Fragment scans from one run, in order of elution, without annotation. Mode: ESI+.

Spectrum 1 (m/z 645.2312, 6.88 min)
171.1211 210
520.4781 151
547.2326 141
551.2067 999
552.2058 304
564.2441 150
569.2074 447
595.1933 290
627.2142 248
645.2347 616

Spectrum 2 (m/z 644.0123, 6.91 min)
490.2006 999
491.2101 580
501.2293 311
554.2558 462
591.2247 428
592.2191 464
623.2434 462
624.2590 398
641.2601 699
642.2609 746

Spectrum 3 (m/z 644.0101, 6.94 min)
567.2489 386
568.2678 424
581.2555 239
582.2747 234
596.3002 482
597.2900 293
640.2829 564
641.2803 999
642.2977 411
644.0087 273

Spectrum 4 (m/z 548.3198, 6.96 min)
147.1143 291
178.1239 206
216.1469 295
221.1920 227
222.1466 221
234.1494 988
235.1547 208
453.1927 212
488.3086 453
548.3243 999

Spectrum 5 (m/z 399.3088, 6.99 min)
137.1007 93
147.1219 76
157.1053 111
197.0504 88
254.1963 77
254.2813 88
298.1655 93
324.1993 79
386.3392 89
399.3089 999

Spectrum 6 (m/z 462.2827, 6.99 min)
135.1134 134
190.1197 160
191.1298 120
208.1314 112
226.1507 125
290.1472 212
291.1308 112
402.2668 337
427.3537 98
462.2817 999

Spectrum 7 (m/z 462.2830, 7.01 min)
131.0851 170
188.0820 112
189.1300 158
226.1451 172
290.1335 244
402.2576 135
403.2635 176
425.3513 140
429.3707 112
462.2842 999

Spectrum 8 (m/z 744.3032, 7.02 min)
460.2228 152
492.2439 168
520.2467 234
521.2375 115
531.2383 281
559.2283 151
591.2564 999
592.2631 390
593.2731 159
744.3015 152

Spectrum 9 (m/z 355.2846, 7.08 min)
109.1016 111
147.0837 161
149.0402 89
207.0864 69
255.2182 69
259.0619 93
272.2627 71
324.1353 95
338.1683 67
355.2864 999

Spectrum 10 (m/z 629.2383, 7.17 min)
503.2022 159
525.2223 140
548.2425 137
553.2175 999
554.2295 191
590.2626 141
608.2537 175
609.2552 227
626.2725 348
627.2612 181

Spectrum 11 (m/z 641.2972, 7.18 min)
450.2379 58
493.1875 56
508.2463 57
552.2343 178
553.2518 61
581.2706 130
582.2745 99
609.2753 78
639.2481 178
641.2927 999

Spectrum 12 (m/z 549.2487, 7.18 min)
463.2108 97
493.2472 104
493.2767 65
494.2498 80
521.2515 400
522.2473 166
523.2583 90
533.2526 164
534.2551 59
549.2435 999

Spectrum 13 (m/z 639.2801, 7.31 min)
537.2474 614
552.2382 371
553.2465 327
554.2526 799
561.2437 685
581.2698 727
595.2495 312
621.2663 458
623.2409 462
639.2830 999

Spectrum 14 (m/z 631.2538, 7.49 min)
511.2413 168
537.2250 999
538.2302 288
555.2388 330
556.2388 125
581.2145 387
587.2621 234
588.2843 172
614.2489 123
631.2458 453

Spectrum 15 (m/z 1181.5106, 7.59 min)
589.2404 29
590.3533 25
591.2605 999
591.4875 22
592.2647 370
593.2772 430
594.2787 164
595.2844 29
607.2585 33
613.2330 31

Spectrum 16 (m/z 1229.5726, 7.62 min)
593.2757 999
594.2794 480
595.2816 89
637.2658 55
638.2711 21
639.2801 200
640.2855 75

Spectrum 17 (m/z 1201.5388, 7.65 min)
539.2429 41
593.2723 999
594.2094 23
594.2784 378
595.2773 64
607.2360 32
609.2727 160
610.2762 71
615.2662 22
616.2546 31

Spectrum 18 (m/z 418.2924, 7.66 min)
143.0839 185
144.0629 174
149.1318 170
160.0786 174
171.1385 228
304.1575 168
306.1736 212
311.3029 150
345.1528 172
418.2907 999

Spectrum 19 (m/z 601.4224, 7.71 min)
239.0969 446
255.1607 454
389.2584 845
409.2852 350
447.2958 999
491.2847 340
505.3387 473
506.3266 431
543.3815 870
598.4260 332

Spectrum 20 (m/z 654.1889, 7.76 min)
494.1549 160
496.1485 76
522.1413 95
539.2426 522
540.2484 268
541.2507 80
594.1744 999
595.1722 277
596.1712 488
597.1795 128

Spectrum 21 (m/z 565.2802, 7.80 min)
447.2186 99
533.2526 406
534.2570 119
535.2518 93
537.2820 213
547.2647 111
547.2966 93
548.2708 93
563.2684 151
565.2792 999

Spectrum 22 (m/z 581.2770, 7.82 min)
184.0742 225
468.2160 115
476.2179 83
521.2488 90
537.2803 152
549.2450 308
550.2595 135
579.2740 125
579.4103 113
581.2750 999

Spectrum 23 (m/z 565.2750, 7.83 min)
420.2347 276
492.2176 420
503.2500 999
504.2490 344
521.2568 733
522.2556 348
533.2585 272
537.2538 431
547.2708 455
563.2670 475

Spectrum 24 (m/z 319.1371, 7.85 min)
195.1035 121
220.0831 145
222.0755 118
237.1151 159
244.1057 367
250.1079 179
250.1323 129
251.1205 999
267.1374 121
275.1138 120

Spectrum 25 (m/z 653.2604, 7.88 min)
537.2406 194
551.2361 173
579.2213 835
580.2266 378
594.1688 169
594.2452 687
595.2299 223
596.1588 146
621.2476 188
653.2631 999

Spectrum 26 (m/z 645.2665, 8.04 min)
133.1049 245
135.1186 248
188.0812 272
189.0957 261
313.2546 263
585.2455 366
613.2382 589
627.2709 392
643.3751 250
645.2690 999

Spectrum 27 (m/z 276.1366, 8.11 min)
197.0672 134
208.1003 118
215.0894 203
219.0630 124
222.0945 143
230.1171 148
239.1171 257
246.1268 829
251.1196 999
260.1239 239

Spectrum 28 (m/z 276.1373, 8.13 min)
195.1085 182
202.1102 176
223.1115 408
229.0865 243
230.1023 185
246.1294 999
251.1203 776
252.1349 160
260.1225 390
274.2797 235

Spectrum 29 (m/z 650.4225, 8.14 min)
284.1549 535
396.2815 658
478.2821 364
564.2753 383
568.4105 358
590.4005 999
591.3927 328
592.4177 308
593.2622 371
650.4281 605

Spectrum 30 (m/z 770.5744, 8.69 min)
181.1616 136
184.0751 999
185.0744 116
261.2229 141
278.2505 276
290.2462 513
291.2487 161
308.2585 233
376.3266 185
591.5148 174

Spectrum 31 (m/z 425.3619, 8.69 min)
107.0825 300
123.1154 304
135.1192 401
138.1403 206
147.1138 382
161.1301 334
175.1459 361
201.1544 265
203.1782 376
425.3576 999

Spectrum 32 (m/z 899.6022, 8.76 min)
219.1757 999
220.1794 193
538.2549 23
565.2515 56
625.2641 101
681.4420 31
682.4391 33
899.5984 811

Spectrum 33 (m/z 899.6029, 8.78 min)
219.1750 607
503.2463 136
537.2378 168
538.2578 114
565.2493 211
607.2523 177
623.2935 127
625.2612 590
885.5511 218
899.5999 999

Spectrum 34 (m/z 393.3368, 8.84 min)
109.0286 451
115.0397 135
127.0396 999
141.0546 241
149.0223 138
169.0856 147
183.1004 157
197.1171 270
211.1372 165
239.1711 81

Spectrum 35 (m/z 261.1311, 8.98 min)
151.0334 93
157.0966 57
162.1116 110
176.0842 51
261.1327 999

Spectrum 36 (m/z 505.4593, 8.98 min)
95.0834 61
123.0827 56
143.0880 52
147.0444 58
148.0477 81
209.1245 78
247.1433 55
269.2303 53
503.4455 999
505.4562 276

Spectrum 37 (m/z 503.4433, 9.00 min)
95.0834 10
95.0979 10
105.0758 12
109.1077 10
123.1217 21
199.1251 11
227.2221 11
484.4709 12
501.4204 18
503.4463 999

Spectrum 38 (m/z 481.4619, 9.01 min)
95.0889 999
109.1029 411
121.1428 365
135.1169 878
151.1462 402
169.1613 455
187.0777 318
211.2072 472
219.2118 507
237.2206 636

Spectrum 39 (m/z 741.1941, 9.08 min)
221.0857 281
262.2525 526
276.2672 419
281.0522 679
299.0623 999
300.0623 294
341.0165 445
355.0677 305
359.0278 743
415.0330 309

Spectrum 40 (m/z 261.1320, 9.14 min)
121.0944 66
148.1176 100
178.1572 68
184.1024 125
185.1014 77
203.1290 78
244.0868 85
261.1287 999

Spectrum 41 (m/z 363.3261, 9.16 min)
125.0580 425
139.0752 999
154.0974 128
171.1114 123
182.1522 194
188.1595 125
240.1351 159
251.2227 132
284.2957 568
363.3269 512

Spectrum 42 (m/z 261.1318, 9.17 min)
142.0815 57
202.0911 128
234.8952 126
261.1332 999

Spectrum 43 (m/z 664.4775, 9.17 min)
278.1379 143
324.1440 99
380.1982 97
390.2581 106
436.2732 97
448.3441 83
552.3518 496
553.3505 94
662.4913 115
664.4800 999

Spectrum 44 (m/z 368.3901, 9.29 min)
111.0413 130
130.1633 173
200.1970 99
285.0085 109
285.3176 92
312.3303 178
313.3295 130
366.3097 114
366.3732 108
368.3925 999

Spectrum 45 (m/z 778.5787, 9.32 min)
175.1042 23
184.0760 116
212.1608 28
305.1545 22
433.1411 21
521.3059 22
560.4572 23
775.5253 44
776.5784 31
778.5801 999

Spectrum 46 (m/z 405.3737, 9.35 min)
95.0878 116
111.0816 796
139.0752 464
140.0829 299
153.0958 372
167.1093 269
219.1691 104
261.2295 115
279.2332 141
405.3764 999

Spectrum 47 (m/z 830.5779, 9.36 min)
189.1661 89
270.1507 108
306.1789 174
322.0995 88
352.1732 132
710.5414 134
768.5608 104
770.5514 232
771.5753 114
830.5706 999

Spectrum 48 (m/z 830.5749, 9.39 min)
288.1596 80
316.1621 69
334.1667 190
415.2311 59
550.2468 73
718.4492 62
770.5635 171
771.5605 101
828.5599 70
830.5796 999

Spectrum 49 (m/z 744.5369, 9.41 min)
264.2679 143
290.1381 48
308.1495 120
572.3973 104
573.3959 45
632.4171 55
684.5234 132
685.5223 66
742.5297 69
744.5388 999

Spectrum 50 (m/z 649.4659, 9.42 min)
193.0515 311
211.0647 314
213.0716 235
303.1620 250
363.1684 221
423.1934 479
475.2968 629
535.3201 625
587.4303 429
647.4415 999

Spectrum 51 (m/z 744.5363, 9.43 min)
208.2050 39
264.2708 53
308.1548 108
546.5325 39
572.3905 83
573.3931 41
632.4147 56
684.5182 160
685.5132 57
744.5386 999

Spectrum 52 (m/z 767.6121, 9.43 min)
117.0685 244
184.0748 199
187.1636 192
280.1615 400
290.1383 550
291.1369 228
308.1559 999
309.1424 217
423.2650 195
765.5511 221

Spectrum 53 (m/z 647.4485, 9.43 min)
165.0557 95
207.1365 84
211.0624 359
213.0721 73
363.1797 156
474.2918 124
475.2931 143
535.3180 160
587.4299 145
647.4478 999

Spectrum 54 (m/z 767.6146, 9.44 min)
131.0893 198
157.1218 363
184.0715 348
266.1377 213
272.1329 539
280.1546 248
290.1371 368
308.1452 999
309.1535 330
767.6143 288

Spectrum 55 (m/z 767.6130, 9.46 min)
164.1136 197
165.0564 169
251.0932 252
262.1437 333
290.1553 219
306.1396 203
308.1501 999
309.1540 467
310.1368 177
767.6067 245

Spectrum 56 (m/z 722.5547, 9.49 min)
147.1183 92
216.1395 182
218.1539 143
234.1498 210
244.1361 198
262.1445 404
272.1311 102
290.1386 225
308.1508 999
309.1547 196

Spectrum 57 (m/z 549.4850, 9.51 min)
123.1168 107
147.0456 56
149.1320 54
152.1582 56
197.0079 78
494.0137 74
547.3203 57
547.4744 102
547.5123 82
549.4897 999

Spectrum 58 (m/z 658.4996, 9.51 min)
109.1036 49
125.0955 57
432.2343 123
434.2509 119
544.3636 247
545.3707 85
546.3813 391
547.3826 94
656.4834 275
658.5045 999

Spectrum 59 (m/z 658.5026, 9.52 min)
232.1372 20
432.2303 32
434.2511 68
435.2546 32
546.3757 241
547.3826 62
548.3847 29
656.2610 24
656.4840 104
658.5061 999

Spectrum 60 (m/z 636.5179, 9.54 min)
150.0918 111
163.1150 240
181.1218 91
190.1229 234
191.1247 56
192.1378 474
218.1173 196
236.1272 219
264.1245 999
265.1271 186

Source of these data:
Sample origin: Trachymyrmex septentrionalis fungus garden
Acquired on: maXis
Material: fungus garden
Extract: dichloromethane-methanol 2:1
Method: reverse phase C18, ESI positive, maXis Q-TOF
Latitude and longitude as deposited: 35.88 N, 78.76 W
Study: IIN - Fungus-growing T. septentrionalis Gardens Extracts LC-MS/MS
Repository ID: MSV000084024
